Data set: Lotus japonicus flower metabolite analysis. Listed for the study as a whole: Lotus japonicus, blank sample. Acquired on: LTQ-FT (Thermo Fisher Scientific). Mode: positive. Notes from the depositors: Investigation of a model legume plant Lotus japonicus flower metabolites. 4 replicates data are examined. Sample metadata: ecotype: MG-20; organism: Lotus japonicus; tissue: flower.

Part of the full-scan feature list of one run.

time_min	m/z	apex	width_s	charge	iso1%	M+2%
37.02	541.112	7.0e3	3	-	-	-
37.04	1179.327	6.7e3	6	-	-	-
37.04	488.090	3.6e3	6	-	-	-
37.05	579.134	4.1e3	3	-	-	-
37.09	611.164	1.2e4	7	-	-	-
37.09	256.176	6.3e3	5	-	-	-
37.11	433.114	1.4e4	9	-	-	-
37.23	611.164	9.5e3	3	-	-	-
37.27	756.276	1.4e4	6	-	-	-
37.27	1237.767	5.2e3	5	-	-	-
37.28	1203.349	7.6e3	7	-	-	-
37.31	293.056	6.4e3	6	-	-	-
37.36	953.193	6.1e3	5	-	-	-
37.38	510.163	1.4e4	29	1	29	-
37.41	1412.791	9.4e3	8	-	-	-
37.43	667.301	1.6e4	2	-	-	-
37.43	303.051	1.7e4	28	-	-	-
37.44	1411.337	7.0e3	7	-	-	-
37.46	974.262	4.7e3	4	-	-	-
37.46	256.176	4.5e3	9	-	-	-
37.47	716.629	1.3e4	9	-	-	-
37.47	1180.732	1.2e4	14	-	-	-
37.47	1181.230	6.5e3	11	-	-	-
37.48	948.179	1.5e4	15	1	64	-
37.48	1413.281	7.4e3	6	-	-	-
37.48	983.124	5.1e3	7	-	-	-
37.49	667.299	8.2e3	3	-	-	-
37.49	1410.335	1.1e4	11	-	-	-
37.49	1180.229	9.7e3	11	-	-	-
37.51	948.680	1.4e4	16	2	69	-
37.51	947.234	9.6e3	15	-	-	-
37.54	580.176	4.4e3	15	-	-	-
37.55	293.056	9.9e3	12	-	-	-
37.55	484.579	8.0e3	6	-	-	-
37.59	549.057	3.7e3	4	-	-	-
37.60	250.210	1.5e4	3	-	-	-
37.60	344.227	1.2e4	3	-	-	-
37.63	581.153	4.9e3	5	-	-	-
37.63	612.325	3.7e3	4	-	-	-
37.63	599.330	3.4e3	5	-	-	-
37.65	616.356	6.2e3	7	-	-	-
37.68	590.261	3.0e3	5	-	-	-
37.69	767.146	3.1e3	5	-	-	-
37.69	321.097	2.7e3	4	-	-	-
37.69	392.288	2.1e3	5	-	-	-
37.71	372.260	2.0e3	4	-	-	-
37.77	1160.197	1.4e4	12	-	-	-
37.79	1138.273	1.3e4	12	-	-	-
37.79	860.160	1.1e4	9	2	95	-
37.79	440.571	6.9e3	12	-	-	-
37.79	584.111	5.8e3	9	-	-	-
37.79	885.151	4.9e3	9	-	-	-
37.81	895.105	9.9e3	14	-	-	-
37.81	1143.228	7.4e3	9	-	-	-
37.81	1161.199	5.6e3	7	-	-	-
37.81	299.096	5.1e3	8	-	-	-
37.81	1418.839	5.0e3	4	-	-	-
37.82	580.601	1.1e4	13	-	-	-
37.82	1175.167	7.9e3	12	-	-	-
37.82	1139.278	7.6e3	10	-	-	-
37.82	720.105	4.9e3	4	-	-	-
37.82	860.221	3.4e3	7	-	-	-
37.84	578.136	8.8e3	7	-	-	-
37.84	303.048	6.5e3	13	-	-	-
37.84	300.040	4.2e3	9	-	-	-
37.86	619.204	4.1e3	8	-	-	-
37.86	1144.233	3.9e3	5	-	-	-
37.86	561.126	3.8e3	5	-	-	-
37.87	440.069	1.2e4	18	-	-	-
37.87	320.553	3.5e3	6	-	-	-
37.89	654.242	6.9e3	12	-	-	-
37.94	667.300	1.0e4	8	-	-	-
37.94	484.240	1.1e4	10	-	-	-
37.96	543.185	6.8e3	5	-	-	-
37.98	823.246	7.7e3	6	-	-	-
38.01	819.294	1.0e4	12	-	-	-
38.01	579.172	1.0e4	7	1	38	-
38.01	581.115	5.9e3	9	-	-	-
38.01	417.039	5.2e3	21	-	-	-
38.04	324.207	2.1e3	6	-	-	-
38.06	615.045	6.9e3	30	-	-	-
38.08	298.088	3.1e3	4	-	-	-
38.09	299.096	1.3e4	5	-	-	-
38.09	720.131	9.6e3	9	2	83	-
38.09	599.073	7.9e3	20	-	-	-
38.09	1160.198	7.3e3	10	-	-	-
38.09	885.151	3.7e3	11	-	-	-
38.09	487.086	2.5e3	11	-	-	-
38.11	864.173	1.3e4	3	-	-	-
38.11	860.161	6.0e3	8	2	64	-
38.11	896.109	4.9e3	7	-	-	-
38.11	303.048	4.7e3	11	-	-	-
38.11	1138.276	3.6e3	3	-	-	-
38.11	440.571	3.1e3	10	-	-	-
38.12	580.603	1.6e4	3	-	-	-
38.15	842.250	1.1e4	8	-	-	-
38.17	256.176	1.8e4	3	-	-	-
38.17	240.181	8.5e3	7	-	-	-
38.17	437.145	1.5e4	9	-	-	-
38.17	858.307	1.1e4	12	-	-	-
